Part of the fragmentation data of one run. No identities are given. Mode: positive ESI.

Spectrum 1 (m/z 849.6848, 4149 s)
* 543.5153 -> 196
* 545.6250 -> 144
* 547.6713 -> 102
* 549.5479 -> 140
* 567.4027 -> 597
* 568.4084 -> 60
* 569.5404 -> 693
* 571.5079 -> 1000
* 593.4724 -> 563
* 595.4847 -> 989
* 597.5954 -> 259
* 599.4174 -> 211
* 621.5276 -> 856
* 623.4787 -> 172
* 625.6704 -> 127
* 649.6942 -> 110
* 791.7546 -> 119
* 840.4500 -> 64

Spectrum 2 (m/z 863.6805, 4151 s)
* 197.1301 -> 1000
* 543.5475 -> 167
* 599.5850 -> 131
* 603.4622 -> 124
* 645.5214 -> 133
* 653.7323 -> 204
* 657.5337 -> 146
* 665.7174 -> 214
* 667.6973 -> 332
* 679.5923 -> 244
* 713.6625 -> 128
* 739.7002 -> 218
* 767.7274 -> 163
* 781.6967 -> 418
* 804.7328 -> 210
* 831.7372 -> 357
* 832.6490 -> 212
* 845.5597 -> 264

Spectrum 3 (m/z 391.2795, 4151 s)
* 132.9978 -> 57
* 149.0137 -> 1000
* 167.0425 -> 204
* 195.1913 -> 54
* 261.1374 -> 165
* 265.1265 -> 75
* 271.2575 -> 48
* 275.2005 -> 81
* 279.2216 -> 875
* 294.2350 -> 45
* 303.2985 -> 77
* 315.3866 -> 72
* 331.1404 -> 58
* 333.0233 -> 107
* 334.7401 -> 62
* 347.2198 -> 59
* 348.9457 -> 55
* 373.3050 -> 424

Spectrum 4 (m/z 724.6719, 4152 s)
* 361.3384 -> 140
* 364.2736 -> 622
* 425.4418 -> 394
* 439.4780 -> 149
* 451.3983 -> 586
* 453.4312 -> 100
* 465.4828 -> 129
* 479.5457 -> 111
* 535.6302 -> 88
* 563.6210 -> 501
* 627.5683 -> 137
* 664.5499 -> 93
* 666.6196 -> 167
* 681.6080 -> 121
* 682.6285 -> 94
* 706.6737 -> 779
* 707.6895 -> 1000
* 708.7267 -> 47

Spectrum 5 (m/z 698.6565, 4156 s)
* 197.0530 -> 94
* 295.0937 -> 104
* 311.3337 -> 83
* 425.3671 -> 578
* 453.5320 -> 97
* 481.4840 -> 104
* 508.3239 -> 98
* 537.6670 -> 179
* 551.6350 -> 133
* 601.4929 -> 108
* 638.2548 -> 157
* 639.2425 -> 94
* 640.7617 -> 83
* 642.6235 -> 99
* 656.6638 -> 105
* 680.5612 -> 826
* 681.6210 -> 1000
* 689.9451 -> 111

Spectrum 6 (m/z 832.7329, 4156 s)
* 95.0843 -> 62
* 109.0997 -> 59
* 121.0994 -> 40
* 123.1152 -> 39
* 135.1149 -> 31
* 184.0704 -> 1000
* 185.0742 -> 178
* 186.0748 -> 60
* 533.4490 -> 68
* 535.4637 -> 91
* 547.4636 -> 71
* 561.4778 -> 78
* 575.4952 -> 31
* 587.4939 -> 45

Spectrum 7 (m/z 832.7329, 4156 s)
* 349.2600 -> 280
* 396.2673 -> 282
* 544.3215 -> 357
* 573.5915 -> 336
* 576.7936 -> 538
* 577.5789 -> 308
* 587.7334 -> 693
* 602.4459 -> 348
* 680.6448 -> 296
* 706.6431 -> 1000
* 750.7024 -> 287
* 751.7347 -> 327
* 761.8778 -> 315
* 763.6282 -> 826
* 772.6758 -> 294
* 790.1938 -> 543
* 800.7638 -> 347
* 817.7567 -> 350

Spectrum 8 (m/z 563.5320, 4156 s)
* 93.0685 -> 48
* 95.0843 -> 430
* 97.0999 -> 1000
* 107.0844 -> 69
* 109.0998 -> 270
* 111.1154 -> 483
* 121.0997 -> 163
* 123.1152 -> 158
* 125.1310 -> 126
* 135.1150 -> 145
* 137.1306 -> 105
* 149.1298 -> 102
* 165.1617 -> 44
* 197.0773 -> 131
* 247.2384 -> 58
* 265.2490 -> 79
* 323.2895 -> 59
* 563.5403 -> 269

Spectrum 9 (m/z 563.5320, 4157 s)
* 135.0527 -> 335
* 211.2600 -> 347
* 229.2848 -> 508
* 267.3210 -> 276
* 289.2751 -> 430
* 307.3265 -> 818
* 313.3032 -> 1000
* 327.2068 -> 313
* 451.2243 -> 334
* 460.9443 -> 271
* 503.8870 -> 339
* 505.8484 -> 282
* 527.2102 -> 311
* 528.3286 -> 332
* 537.0797 -> 274
* 545.4982 -> 666
* 546.5416 -> 619
* 554.4271 -> 348

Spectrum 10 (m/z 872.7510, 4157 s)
* 241.8613 -> 394
* 446.3711 -> 325
* 462.2289 -> 670
* 463.2150 -> 999
* 555.5460 -> 508
* 576.7562 -> 728
* 588.7428 -> 366
* 616.4714 -> 811
* 630.7890 -> 346
* 726.6288 -> 366
* 777.4574 -> 595
* 816.8245 -> 568
* 831.4680 -> 469
* 834.9982 -> 512
* 836.2898 -> 444
* 838.8207 -> 326
* 854.7397 -> 1000
* 856.0483 -> 345

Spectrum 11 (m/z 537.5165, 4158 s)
* 95.0843 -> 414
* 97.0997 -> 170
* 109.0996 -> 291
* 111.1155 -> 91
* 123.1149 -> 117
* 137.1302 -> 100
* 149.0426 -> 232
* 239.2337 -> 100
* 281.0468 -> 234
* 281.2914 -> 223
* 282.0481 -> 260
* 282.2749 -> 1000
* 284.9548 -> 248
* 285.9567 -> 124
* 299.0567 -> 246
* 299.3011 -> 351
* 300.0578 -> 315
* 416.0325 -> 151

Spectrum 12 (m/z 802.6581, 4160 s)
* 184.1192 -> 1000
* 309.1397 -> 36
* 353.1196 -> 39
* 489.5354 -> 32
* 512.3719 -> 33
* 518.5611 -> 49
* 545.4956 -> 50
* 546.6985 -> 63
* 549.5708 -> 101
* 550.7185 -> 41
* 552.7784 -> 37
* 577.5317 -> 49
* 578.7960 -> 71
* 602.6337 -> 32
* 618.5116 -> 38
* 649.4030 -> 39
* 743.0950 -> 55
* 784.9731 -> 161

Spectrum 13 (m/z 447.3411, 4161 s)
* 141.1322 -> 717
* 289.1588 -> 1000
* 305.3215 -> 71
* 307.1187 -> 368
* 359.1891 -> 69
* 375.2478 -> 94
* 385.2518 -> 63
* 387.1407 -> 157
* 389.3281 -> 135
* 391.2485 -> 56
* 399.7429 -> 69
* 405.4830 -> 60
* 406.1140 -> 68
* 416.0351 -> 55
* 426.2911 -> 71
* 429.2648 -> 325
* 430.3179 -> 198
* 431.3740 -> 76

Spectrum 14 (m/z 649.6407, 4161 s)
* 93.0685 -> 128
* 94.0061 -> 70
* 95.0843 -> 1000
* 97.1000 -> 601
* 99.1158 -> 120
* 109.0997 -> 620
* 111.1156 -> 160
* 121.0989 -> 102
* 123.1153 -> 394
* 137.1308 -> 155
* 151.1457 -> 77
* 184.0679 -> 82
* 193.0148 -> 69
* 210.0837 -> 71
* 239.2335 -> 175
* 257.2434 -> 89
* 297.2747 -> 199
* 630.7034 -> 78

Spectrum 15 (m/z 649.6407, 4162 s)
* 141.0624 -> 228
* 155.1204 -> 216
* 197.1869 -> 250
* 211.0966 -> 279
* 225.2865 -> 240
* 239.2225 -> 228
* 253.3016 -> 246
* 257.3217 -> 216
* 267.2962 -> 272
* 295.2878 -> 188
* 297.3641 -> 476
* 337.3288 -> 457
* 375.4349 -> 580
* 393.3991 -> 1000
* 593.4658 -> 152
* 617.6584 -> 161
* 631.6722 -> 655
* 632.7093 -> 365

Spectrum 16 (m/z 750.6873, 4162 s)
* 184.0706 -> 1000
* 185.0741 -> 243
* 186.0746 -> 125
* 361.2678 -> 47
* 387.2841 -> 101
* 398.9899 -> 55
* 399.9907 -> 37
* 400.9913 -> 126

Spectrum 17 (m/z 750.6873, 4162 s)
* 183.9953 -> 137
* 364.2488 -> 241
* 387.2493 -> 66
* 390.2568 -> 218
* 425.3956 -> 82
* 451.5021 -> 691
* 453.5398 -> 612
* 465.5004 -> 179
* 477.4443 -> 231
* 479.4879 -> 125
* 561.5577 -> 361
* 563.4816 -> 64
* 589.6204 -> 631
* 692.9095 -> 225
* 707.6357 -> 77
* 715.6046 -> 81
* 732.5762 -> 219
* 733.7633 -> 1000

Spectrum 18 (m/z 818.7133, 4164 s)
* 466.1904 -> 260
* 478.2841 -> 361
* 536.6324 -> 355
* 562.7380 -> 953
* 564.9044 -> 533
* 567.3721 -> 493
* 577.6384 -> 964
* 578.7515 -> 589
* 582.3623 -> 281
* 605.4675 -> 524
* 606.3632 -> 243
* 607.3528 -> 599
* 608.3168 -> 545
* 701.9668 -> 396
* 755.7219 -> 386
* 783.0181 -> 497
* 801.1472 -> 1000
* 805.4615 -> 702

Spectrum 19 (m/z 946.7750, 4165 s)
* 311.2357 -> 37
* 599.5469 -> 65
* 601.5753 -> 1000
* 602.3431 -> 43
* 603.6456 -> 36
* 625.5833 -> 100
* 647.5687 -> 175
* 649.5836 -> 122
* 911.7228 -> 46
* 929.8025 -> 507

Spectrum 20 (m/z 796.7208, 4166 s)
* 95.0843 -> 318
* 96.0877 -> 82
* 97.1000 -> 95
* 109.0997 -> 210
* 110.1030 -> 77
* 111.1153 -> 56
* 121.0997 -> 64
* 123.1153 -> 116
* 135.1146 -> 61
* 146.9796 -> 130
* 184.0705 -> 1000
* 211.2020 -> 53
* 496.4359 -> 110
* 497.4391 -> 98
* 522.4514 -> 65
* 523.4545 -> 72
* 550.4824 -> 88
* 551.4858 -> 137

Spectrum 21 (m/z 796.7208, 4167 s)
* 495.5294 -> 283
* 496.5202 -> 727
* 497.5140 -> 724
* 521.5652 -> 118
* 522.5294 -> 405
* 523.5587 -> 566
* 524.5376 -> 271
* 525.5669 -> 309
* 549.6090 -> 225
* 550.5686 -> 722
* 551.5597 -> 1000
* 577.6320 -> 70
* 578.6000 -> 314
* 579.5844 -> 512
* 737.6462 -> 151
* 778.7762 -> 37
* 779.7737 -> 391

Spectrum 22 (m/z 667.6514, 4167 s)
* 95.0845 -> 56
* 97.1001 -> 71
* 109.0999 -> 110
* 207.9637 -> 50
* 284.2616 -> 57
* 303.0347 -> 48
* 311.2897 -> 1000
* 312.2937 -> 847
* 327.1679 -> 68
* 387.0441 -> 47
* 453.7901 -> 49
* 465.1599 -> 46
* 505.8684 -> 46
* 550.8548 -> 226
* 551.8569 -> 120
* 569.8681 -> 102
* 576.5604 -> 49
* 649.6289 -> 51

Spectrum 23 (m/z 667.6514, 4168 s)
* 311.2823 -> 1000
* 312.2799 -> 796
* 476.1968 -> 91
* 515.8918 -> 88
* 531.1763 -> 96
* 555.6334 -> 87
* 573.6016 -> 116
* 591.4268 -> 125
* 595.9496 -> 90
* 607.5682 -> 183
* 608.6152 -> 114
* 609.7036 -> 486
* 610.4955 -> 134
* 611.5033 -> 339
* 624.5208 -> 113
* 649.6556 -> 937
* 650.6370 -> 683
* 651.4775 -> 103

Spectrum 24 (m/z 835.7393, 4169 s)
* 438.9886 -> 744
* 523.5034 -> 669
* 539.3498 -> 601
* 549.3411 -> 574
* 567.3766 -> 481
* 579.6127 -> 1000
* 582.2815 -> 880
* 622.6219 -> 998
* 636.7124 -> 439
* 639.3536 -> 488
* 652.5739 -> 379
* 654.5082 -> 388
* 708.6826 -> 676
* 762.8804 -> 421
* 777.0311 -> 630
* 779.4381 -> 572
* 803.8629 -> 539
* 818.5747 -> 330

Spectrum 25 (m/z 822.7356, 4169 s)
* 95.0843 -> 282
* 97.0999 -> 138
* 109.0998 -> 262
* 121.0997 -> 141
* 123.1151 -> 132
* 135.1150 -> 156
* 184.0706 -> 1000
* 265.2486 -> 174
* 521.4478 -> 236
* 522.4517 -> 837
* 523.4545 -> 803
* 549.4774 -> 224
* 550.4827 -> 480
* 551.4862 -> 622
* 576.4980 -> 318
* 577.5012 -> 454
* 604.5298 -> 153
* 605.5311 -> 239

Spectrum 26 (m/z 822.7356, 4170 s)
* 521.5955 -> 367
* 522.5230 -> 970
* 523.4980 -> 1000
* 548.5159 -> 119
* 549.5610 -> 289
* 550.5172 -> 655
* 551.5212 -> 807
* 575.6198 -> 106
* 576.5884 -> 432
* 577.5416 -> 571
* 578.4778 -> 34
* 603.6349 -> 47
* 604.6125 -> 210
* 605.6024 -> 340
* 763.5542 -> 108
* 787.7601 -> 36
* 805.7419 -> 638
* 822.7413 -> 43

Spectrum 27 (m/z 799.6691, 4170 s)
* 95.0844 -> 20
* 109.0998 -> 15
* 123.1153 -> 7
* 184.0707 -> 31
* 211.2023 -> 12
* 239.2336 -> 8
* 265.2487 -> 10
* 495.4336 -> 93
* 517.4157 -> 83
* 521.4487 -> 79
* 523.4652 -> 38
* 543.4303 -> 75
* 545.4462 -> 32
* 549.4801 -> 107
* 571.4611 -> 102
* 577.5113 -> 50
* 599.4922 -> 51
* 799.6683 -> 1000

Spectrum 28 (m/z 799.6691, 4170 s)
* 495.5326 -> 87
* 517.5155 -> 679
* 521.5646 -> 77
* 523.5741 -> 44
* 543.5511 -> 619
* 545.5464 -> 322
* 549.6085 -> 132
* 571.5676 -> 1000
* 572.5125 -> 43
* 577.6822 -> 85
* 599.6038 -> 559

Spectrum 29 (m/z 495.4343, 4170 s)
* 95.0843 -> 906
* 97.0999 -> 200
* 109.0997 -> 690
* 111.1153 -> 121
* 123.1151 -> 317
* 137.1305 -> 122
* 151.1458 -> 37
* 165.1612 -> 55
* 183.1714 -> 213
* 193.1917 -> 42
* 211.2023 -> 205
* 239.2331 -> 94
* 383.1352 -> 104
* 439.1967 -> 149
* 495.4330 -> 1000

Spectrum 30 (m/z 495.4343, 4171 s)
* 123.0753 -> 159
* 125.1145 -> 47
* 137.0801 -> 121
* 151.1282 -> 55
* 165.1806 -> 69
* 183.1464 -> 441
* 193.2472 -> 31
* 211.1664 -> 797
* 239.2979 -> 528
* 383.2812 -> 72
* 439.2293 -> 1000
* 440.1850 -> 232

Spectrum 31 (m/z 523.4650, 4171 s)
* 93.0689 -> 30
* 95.0844 -> 1000
* 96.0875 -> 32
* 97.1000 -> 234
* 109.0998 -> 632
* 111.1154 -> 117
* 121.0996 -> 46
* 123.1153 -> 327
* 135.1152 -> 32
* 137.1306 -> 144
* 151.1461 -> 43
* 211.2025 -> 115
* 239.2335 -> 53
* 523.4621 -> 213

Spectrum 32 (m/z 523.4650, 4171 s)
* 109.1001 -> 126
* 123.1353 -> 173
* 125.1664 -> 34
* 137.1102 -> 181
* 151.1465 -> 80
* 183.1301 -> 39
* 184.1936 -> 31
* 193.1874 -> 89
* 211.1792 -> 1000
* 221.2454 -> 87
* 238.2384 -> 69
* 239.2424 -> 988
* 247.2913 -> 36
* 267.2954 -> 42
* 285.2601 -> 31

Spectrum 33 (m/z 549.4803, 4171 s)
* 95.0845 -> 215
* 97.1001 -> 104
* 107.0842 -> 21
* 109.0999 -> 165
* 111.1155 -> 68
* 121.0997 -> 85
* 123.1153 -> 101
* 135.1151 -> 96
* 137.1307 -> 59
* 149.1305 -> 48
* 151.1461 -> 26
* 211.2027 -> 89
* 219.2078 -> 26
* 237.2182 -> 53
* 239.2337 -> 38
* 247.2388 -> 36
* 265.2493 -> 89
* 549.4805 -> 1000

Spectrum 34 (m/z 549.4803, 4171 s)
* 121.0919 -> 83
* 123.0978 -> 89
* 135.1313 -> 167
* 137.1244 -> 149
* 149.1927 -> 81
* 163.1569 -> 53
* 211.1859 -> 460
* 219.1832 -> 128
* 221.2439 -> 61
* 237.1940 -> 465
* 239.2163 -> 302
* 247.1900 -> 228
* 265.2413 -> 1000
* 285.3022 -> 176
* 293.2446 -> 96
* 313.2585 -> 248
* 321.3411 -> 173
* 475.4997 -> 178

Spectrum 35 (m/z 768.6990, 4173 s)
* 467.5232 -> 51
* 495.4686 -> 1000
* 523.6119 -> 874
* 551.6188 -> 664
* 581.7211 -> 31
* 689.3822 -> 49
* 708.3140 -> 35
* 709.6011 -> 138
* 711.2715 -> 30

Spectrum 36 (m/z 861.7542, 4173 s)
* 108.9062 -> 62
* 109.8787 -> 64
* 161.0765 -> 54
* 170.0036 -> 66
* 184.0704 -> 1000
* 185.0759 -> 130
* 206.9622 -> 71
* 207.9629 -> 95
* 261.2168 -> 61
* 416.0085 -> 71
* 480.8983 -> 63
* 534.5722 -> 58
* 547.2148 -> 56
* 549.4630 -> 77
* 645.1854 -> 64
* 844.7896 -> 71

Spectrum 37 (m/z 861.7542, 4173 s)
* 549.4777 -> 334
* 562.5643 -> 147
* 576.6462 -> 321
* 577.3046 -> 179
* 599.6707 -> 240
* 605.5432 -> 970
* 608.7279 -> 155
* 633.5085 -> 1000
* 634.5203 -> 555
* 661.4891 -> 193
* 674.8149 -> 171
* 766.3561 -> 217
* 790.8079 -> 207
* 802.8867 -> 534
* 805.7002 -> 182
* 831.8959 -> 153
* 844.6458 -> 311
* 847.8975 -> 245

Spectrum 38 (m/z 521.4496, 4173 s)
* 93.0688 -> 97
* 95.0845 -> 931
* 97.1001 -> 367
* 107.0843 -> 102
* 109.0999 -> 694
* 111.1155 -> 165
* 121.0997 -> 364
* 123.1154 -> 340
* 135.1151 -> 368
* 137.1308 -> 152
* 149.1305 -> 157
* 163.1462 -> 70
* 183.1718 -> 186
* 211.2027 -> 129
* 219.2078 -> 77
* 237.2183 -> 120
* 265.2491 -> 111
* 521.4490 -> 1000

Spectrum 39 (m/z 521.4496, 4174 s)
* 121.1276 -> 134
* 123.0880 -> 173
* 135.0873 -> 185
* 137.1470 -> 140
* 149.1622 -> 104
* 151.0825 -> 84
* 183.1614 -> 416
* 209.2165 -> 82
* 211.1901 -> 436
* 219.2180 -> 173
* 237.2105 -> 693
* 247.2326 -> 208
* 257.3036 -> 161
* 265.2610 -> 1000
* 285.2723 -> 397
* 293.2641 -> 128
* 321.2916 -> 294
* 447.4477 -> 121

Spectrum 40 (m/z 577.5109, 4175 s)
* 93.0687 -> 123
* 95.0844 -> 910
* 97.1000 -> 441
* 107.0842 -> 127
* 109.0998 -> 637
* 111.1154 -> 192
* 121.0996 -> 420
* 123.1153 -> 309
* 135.1150 -> 392
* 137.1306 -> 156
* 149.1304 -> 183
* 151.1460 -> 85
* 163.1459 -> 83
* 165.1616 -> 71
* 239.2336 -> 161
* 247.2387 -> 133
* 265.2490 -> 262
* 577.5101 -> 1000

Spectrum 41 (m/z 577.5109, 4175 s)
* 121.1298 -> 34
* 123.1011 -> 51
* 135.0526 -> 66
* 149.1262 -> 96
* 151.1141 -> 62
* 165.1839 -> 46
* 177.1774 -> 37
* 237.2281 -> 87
* 238.3031 -> 57
* 239.2268 -> 468
* 247.2001 -> 214
* 248.2726 -> 37
* 265.2532 -> 1000
* 266.2578 -> 109
* 297.3380 -> 50
* 313.2519 -> 207
* 321.3045 -> 233
* 503.5445 -> 117

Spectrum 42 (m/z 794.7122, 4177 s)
* 467.4935 -> 30
* 493.5400 -> 72
* 495.4787 -> 875
* 521.4851 -> 781
* 523.5952 -> 609
* 549.5237 -> 1000
* 551.5939 -> 69
* 577.5402 -> 546
* 605.6062 -> 52
* 777.8030 -> 181

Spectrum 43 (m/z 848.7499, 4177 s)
* 95.0844 -> 385
* 97.0999 -> 197
* 109.0998 -> 304
* 121.0997 -> 242
* 123.1153 -> 165
* 135.1150 -> 241
* 184.0709 -> 237
* 237.2182 -> 183
* 547.4647 -> 247
* 548.4680 -> 896
* 549.4705 -> 904
* 550.4824 -> 307
* 551.4858 -> 340
* 575.4931 -> 290
* 576.4989 -> 824
* 577.5019 -> 1000
* 602.5150 -> 215
* 603.5173 -> 304

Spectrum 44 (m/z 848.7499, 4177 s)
* 547.4824 -> 236
* 548.5083 -> 716
* 549.4987 -> 739
* 550.5404 -> 205
* 551.5547 -> 216
* 574.5226 -> 83
* 575.5333 -> 271
* 576.5435 -> 719
* 577.5447 -> 896
* 578.5717 -> 101
* 579.6182 -> 85
* 601.6734 -> 52
* 602.5812 -> 224
* 603.5347 -> 295
* 604.6807 -> 74
* 605.5611 -> 105
* 813.8065 -> 65
* 831.7927 -> 1000

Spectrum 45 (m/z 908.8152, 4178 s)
* 95.0844 -> 95
* 97.1000 -> 44
* 105.0686 -> 32
* 109.0997 -> 80
* 119.0839 -> 35
* 121.0996 -> 49
* 123.1153 -> 47
* 131.0838 -> 38
* 135.1149 -> 45
* 184.0707 -> 1000
* 185.0743 -> 137
* 186.0751 -> 55
* 251.2332 -> 32
* 283.2592 -> 213
* 311.2903 -> 168
* 563.4948 -> 286
* 623.4923 -> 46
* 635.4943 -> 33

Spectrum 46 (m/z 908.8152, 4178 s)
* 184.1073 -> 43
* 283.3533 -> 266
* 311.2406 -> 97
* 563.5537 -> 1000
* 609.5608 -> 49
* 623.6477 -> 137
* 625.5024 -> 43
* 627.0939 -> 65
* 635.6442 -> 84
* 653.5539 -> 55
* 849.7206 -> 282
* 850.7565 -> 65
* 865.7458 -> 52
* 873.9303 -> 45
* 876.4626 -> 49
* 890.3484 -> 116
* 891.1875 -> 155
* 891.9246 -> 290

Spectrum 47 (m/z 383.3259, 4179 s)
* 156.9382 -> 44
* 173.1763 -> 42
* 175.0132 -> 99
* 253.1896 -> 34
* 273.1876 -> 30
* 299.2885 -> 58
* 306.1039 -> 94
* 319.0899 -> 56
* 323.1998 -> 40
* 327.0908 -> 1000
* 328.3020 -> 194
* 366.4383 -> 95
* 379.1888 -> 32

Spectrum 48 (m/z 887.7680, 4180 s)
* 184.0705 -> 1000
* 185.0731 -> 36

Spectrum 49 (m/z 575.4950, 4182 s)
* 93.0688 -> 155
* 95.0845 -> 792
* 97.1001 -> 344
* 107.0843 -> 169
* 109.0999 -> 548
* 111.1155 -> 142
* 121.0997 -> 472
* 123.1153 -> 339
* 135.1151 -> 441
* 137.1308 -> 196
* 149.1305 -> 214
* 151.1462 -> 73
* 163.1460 -> 106
* 219.2077 -> 101
* 237.2182 -> 134
* 263.2334 -> 141
* 265.2493 -> 135
* 575.4958 -> 1000

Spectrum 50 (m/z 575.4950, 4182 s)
* 135.0594 -> 155
* 149.0708 -> 127
* 163.1226 -> 114
* 219.1836 -> 155
* 237.1988 -> 570
* 239.2269 -> 253
* 245.1959 -> 240
* 247.2560 -> 149
* 263.1930 -> 545
* 265.2362 -> 632
* 301.2709 -> 84
* 311.3160 -> 182
* 313.2699 -> 444
* 319.2716 -> 1000
* 321.3846 -> 171
* 339.3265 -> 665
* 501.4481 -> 317
* 519.5360 -> 99

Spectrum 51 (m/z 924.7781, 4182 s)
* 91.0531 -> 333
* 93.0688 -> 358
* 95.0843 -> 687
* 107.0841 -> 274
* 109.0998 -> 492
* 119.0839 -> 315
* 121.0995 -> 460
* 123.1152 -> 268
* 131.0838 -> 272
* 133.0993 -> 318
* 135.1148 -> 360
* 184.0705 -> 1000
* 203.1764 -> 300
* 576.4995 -> 274
* 602.5137 -> 422
* 603.5167 -> 523
* 625.5036 -> 296
* 627.5152 -> 276

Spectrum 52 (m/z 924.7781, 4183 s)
* 576.5298 -> 106
* 577.5265 -> 85
* 601.6063 -> 105
* 602.5309 -> 219
* 603.5376 -> 324
* 604.6075 -> 45
* 605.5023 -> 58
* 624.5793 -> 134
* 625.5177 -> 136
* 626.3718 -> 69
* 627.6241 -> 72
* 650.5124 -> 51
* 652.5571 -> 50
* 653.5715 -> 103
* 889.8423 -> 65
* 906.0149 -> 41
* 906.8668 -> 118
* 907.7993 -> 1000

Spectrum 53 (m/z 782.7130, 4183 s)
* 95.0844 -> 674
* 97.0999 -> 137
* 109.0998 -> 555
* 111.1151 -> 123
* 123.1153 -> 216
* 124.9979 -> 97
* 137.1310 -> 126
* 146.9797 -> 466
* 184.0707 -> 1000
* 211.2012 -> 80
* 239.2354 -> 83
* 334.2740 -> 63
* 509.4510 -> 392
* 523.4631 -> 181
* 537.4805 -> 211
* 576.2642 -> 58
* 577.5093 -> 99
* 599.4961 -> 112

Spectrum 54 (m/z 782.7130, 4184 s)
* 495.4825 -> 248
* 509.4759 -> 1000
* 523.5234 -> 702
* 537.5437 -> 864
* 551.5857 -> 201
* 565.6700 -> 125
* 599.9066 -> 36
* 723.5488 -> 192
* 764.9991 -> 66

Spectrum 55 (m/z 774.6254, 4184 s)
* 183.9954 -> 1000
* 508.6599 -> 52
* 518.5306 -> 78
* 545.4871 -> 30
* 546.3457 -> 49
* 574.5344 -> 36
* 578.4590 -> 34
* 602.5477 -> 36
* 630.7588 -> 77
* 715.0500 -> 59
* 715.6830 -> 31
* 720.4862 -> 41
* 738.8755 -> 44
* 750.1012 -> 33
* 757.0428 -> 76

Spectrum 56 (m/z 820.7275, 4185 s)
* 95.0845 -> 362
* 97.1000 -> 165
* 109.0999 -> 285
* 121.0995 -> 130
* 123.1152 -> 176
* 135.1150 -> 167
* 137.1307 -> 154
* 211.2027 -> 122
* 237.2182 -> 98
* 239.2332 -> 131
* 263.2325 -> 112
* 313.2697 -> 111
* 521.4481 -> 545
* 523.4645 -> 788
* 547.4642 -> 1000
* 549.4800 -> 773
* 575.4950 -> 941
* 577.5085 -> 162

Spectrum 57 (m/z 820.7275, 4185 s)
* 495.5281 -> 37
* 519.5396 -> 42
* 521.5221 -> 551
* 523.5370 -> 1000
* 547.5242 -> 741
* 549.5359 -> 998
* 550.2865 -> 32
* 575.5731 -> 925
* 577.5991 -> 290
* 603.5194 -> 99
* 803.7489 -> 250

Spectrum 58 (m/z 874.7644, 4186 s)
* 95.0844 -> 488
* 97.0999 -> 198
* 109.0998 -> 329
* 121.0996 -> 304
* 123.1152 -> 265
* 135.1149 -> 280
* 149.1304 -> 180
* 184.0706 -> 431
* 237.2182 -> 158
* 265.2496 -> 155
* 573.4797 -> 207
* 574.4826 -> 865
* 575.4876 -> 1000
* 576.4982 -> 806
* 577.5015 -> 855
* 601.5110 -> 186
* 602.5137 -> 670
* 603.5170 -> 927

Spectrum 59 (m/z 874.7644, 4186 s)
* 573.5323 -> 141
* 574.5927 -> 391
* 575.5604 -> 562
* 576.5479 -> 296
* 577.5739 -> 325
* 601.5643 -> 123
* 602.5765 -> 387
* 603.5839 -> 500
* 604.6112 -> 31
* 605.6605 -> 41
* 839.8750 -> 102
* 857.0317 -> 66
* 857.8561 -> 1000

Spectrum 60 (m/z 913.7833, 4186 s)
* 95.0844 -> 89
* 97.1000 -> 52
* 109.1001 -> 53
* 123.1150 -> 38
* 137.1314 -> 32
* 184.0706 -> 1000
* 185.0740 -> 106
* 400.9923 -> 51
* 566.5162 -> 43
* 913.7791 -> 897

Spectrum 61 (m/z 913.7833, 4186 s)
* 551.5492 -> 121
* 563.6488 -> 115
* 585.6151 -> 372
* 630.6007 -> 149
* 631.5873 -> 268
* 633.6376 -> 824
* 634.3430 -> 215
* 645.5609 -> 139
* 653.7997 -> 122
* 657.6541 -> 598
* 659.6045 -> 117
* 671.7465 -> 227
* 685.7706 -> 154
* 853.6332 -> 182
* 854.7231 -> 196
* 894.9652 -> 415
* 895.7468 -> 1000
* 896.7466 -> 280

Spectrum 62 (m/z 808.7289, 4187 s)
* 509.5056 -> 1000
* 521.6416 -> 143
* 523.5316 -> 36
* 535.5166 -> 379
* 537.6304 -> 443
* 549.5339 -> 548
* 563.6454 -> 477
* 577.5745 -> 401
* 591.6671 -> 64
* 749.6722 -> 82
* 791.8779 -> 144

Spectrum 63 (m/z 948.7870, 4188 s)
* 313.2015 -> 33
* 575.6030 -> 35
* 599.6372 -> 50
* 601.5205 -> 304
* 603.6369 -> 47
* 625.5629 -> 31
* 627.5690 -> 107
* 649.5367 -> 316
* 651.5717 -> 239
* 913.8661 -> 53
* 931.7634 -> 1000

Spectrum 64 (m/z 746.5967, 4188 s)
* 184.0304 -> 1000
* 184.9491 -> 39
* 605.6082 -> 104
* 727.8615 -> 56
* 728.8619 -> 64
* 729.7444 -> 40

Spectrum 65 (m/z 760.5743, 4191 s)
* 184.1088 -> 473
* 253.9984 -> 146
* 366.9574 -> 159
* 409.1128 -> 127
* 422.5177 -> 137
* 505.3714 -> 163
* 509.0417 -> 244
* 521.6622 -> 110
* 572.6545 -> 421
* 666.0643 -> 102
* 674.6080 -> 155
* 677.8036 -> 1000
* 699.6719 -> 236
* 701.7064 -> 128
* 717.8734 -> 103
* 741.8652 -> 405
* 743.7167 -> 138

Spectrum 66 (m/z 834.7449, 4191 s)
* 95.0843 -> 289
* 97.1000 -> 153
* 109.0997 -> 226
* 111.1154 -> 104
* 121.0995 -> 149
* 123.1152 -> 150
* 135.1149 -> 161
* 184.0706 -> 333
* 185.0739 -> 96
* 265.2487 -> 182
* 535.4640 -> 1000
* 537.4786 -> 96
* 549.4794 -> 204
* 561.4784 -> 121
* 563.4948 -> 526
* 575.4948 -> 391
* 589.5091 -> 214
* 603.5250 -> 214

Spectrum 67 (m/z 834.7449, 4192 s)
* 521.6544 -> 55
* 527.4675 -> 40
* 535.4926 -> 1000
* 537.5651 -> 157
* 547.7452 -> 115
* 549.5228 -> 283
* 550.2003 -> 41
* 561.5365 -> 83
* 563.6110 -> 530
* 575.5309 -> 323
* 589.6654 -> 365
* 603.6202 -> 220
* 606.7467 -> 116
* 617.5135 -> 48
* 776.7256 -> 49
* 805.5636 -> 44
* 816.7836 -> 43
* 817.9834 -> 364

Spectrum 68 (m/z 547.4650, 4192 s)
* 93.0686 -> 29
* 95.0843 -> 173
* 97.1000 -> 65
* 107.0841 -> 32
* 109.0997 -> 143
* 111.1153 -> 49
* 121.0995 -> 95
* 123.1152 -> 99
* 135.1149 -> 88
* 137.1305 -> 68
* 149.1302 -> 39
* 163.1455 -> 25
* 211.2023 -> 61
* 219.2074 -> 33
* 237.2178 -> 46
* 263.2333 -> 71
* 305.1339 -> 167
* 547.4636 -> 1000

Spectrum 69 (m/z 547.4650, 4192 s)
* 121.0710 -> 123
* 149.1859 -> 147
* 175.1244 -> 120
* 177.1837 -> 139
* 191.1802 -> 110
* 211.2334 -> 259
* 219.1433 -> 144
* 237.2299 -> 422
* 245.1809 -> 215
* 263.2296 -> 576
* 265.2278 -> 145
* 283.2603 -> 123
* 285.2862 -> 538
* 295.1577 -> 343
* 311.2588 -> 792
* 313.2986 -> 432
* 319.2373 -> 1000
* 339.2700 -> 845

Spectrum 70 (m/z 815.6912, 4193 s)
* 183.9213 -> 64
* 440.3414 -> 40
* 477.5294 -> 52
* 501.4524 -> 73
* 533.3097 -> 47
* 545.5657 -> 37
* 547.4155 -> 99
* 559.5017 -> 69
* 715.9995 -> 35
* 740.0367 -> 46
* 742.1162 -> 41
* 770.0081 -> 49
* 786.0112 -> 71
* 797.6677 -> 163
* 798.7971 -> 120
* 799.7571 -> 1000
* 808.5031 -> 38
* 812.2705 -> 51

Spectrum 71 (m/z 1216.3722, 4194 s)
* 296.2698 -> 239
* 389.1615 -> 200
* 643.7892 -> 347
* 714.6343 -> 316
* 757.9879 -> 275
* 769.8672 -> 201
* 867.6704 -> 400
* 949.5358 -> 292
* 960.3157 -> 404
* 965.9578 -> 336
* 1068.9998 -> 256
* 1143.7448 -> 205
* 1160.6479 -> 250
* 1163.1787 -> 225
* 1171.2219 -> 323
* 1174.6808 -> 301
* 1199.0897 -> 1000
* 1200.0548 -> 518

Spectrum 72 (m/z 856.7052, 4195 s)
* 184.0058 -> 1000
* 313.3683 -> 48
* 525.5361 -> 40
* 526.5917 -> 40
* 573.5928 -> 115
* 574.6394 -> 121
* 592.6161 -> 40
* 599.5754 -> 342
* 600.5544 -> 444
* 601.6841 -> 106
* 602.6139 -> 119
* 627.7029 -> 37
* 628.6017 -> 51
* 744.6986 -> 39
* 837.8868 -> 119
* 838.8759 -> 279
* 839.9686 -> 40

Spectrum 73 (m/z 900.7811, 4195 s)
* 599.6030 -> 53
* 600.6014 -> 197
* 601.5822 -> 270
* 602.5863 -> 166
* 603.5729 -> 231
* 605.6333 -> 33
* 865.8679 -> 73
* 883.7850 -> 1000
* 884.5393 -> 32

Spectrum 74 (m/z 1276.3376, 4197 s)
* 341.0951 -> 313
* 355.1250 -> 481
* 504.4388 -> 268
* 674.6560 -> 236
* 687.4543 -> 431
* 879.0503 -> 433
* 890.8668 -> 459
* 1145.8392 -> 232
* 1171.4109 -> 258
* 1205.4230 -> 299
* 1215.6847 -> 436
* 1219.4489 -> 284
* 1221.3658 -> 243
* 1236.2480 -> 282
* 1244.1644 -> 273
* 1249.0319 -> 393
* 1259.4587 -> 1000
* 1260.4318 -> 238

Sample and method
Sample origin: Homo sapiens
Instrument: LTQ Orbitrap Velos
Extract: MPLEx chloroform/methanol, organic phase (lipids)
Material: cultured lung cells, lipid extract
Time: 48 h
Method: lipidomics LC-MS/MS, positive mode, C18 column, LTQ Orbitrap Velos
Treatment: pandemic H1N1 influenza virus (Cal04)
Strain: Calu-3
Data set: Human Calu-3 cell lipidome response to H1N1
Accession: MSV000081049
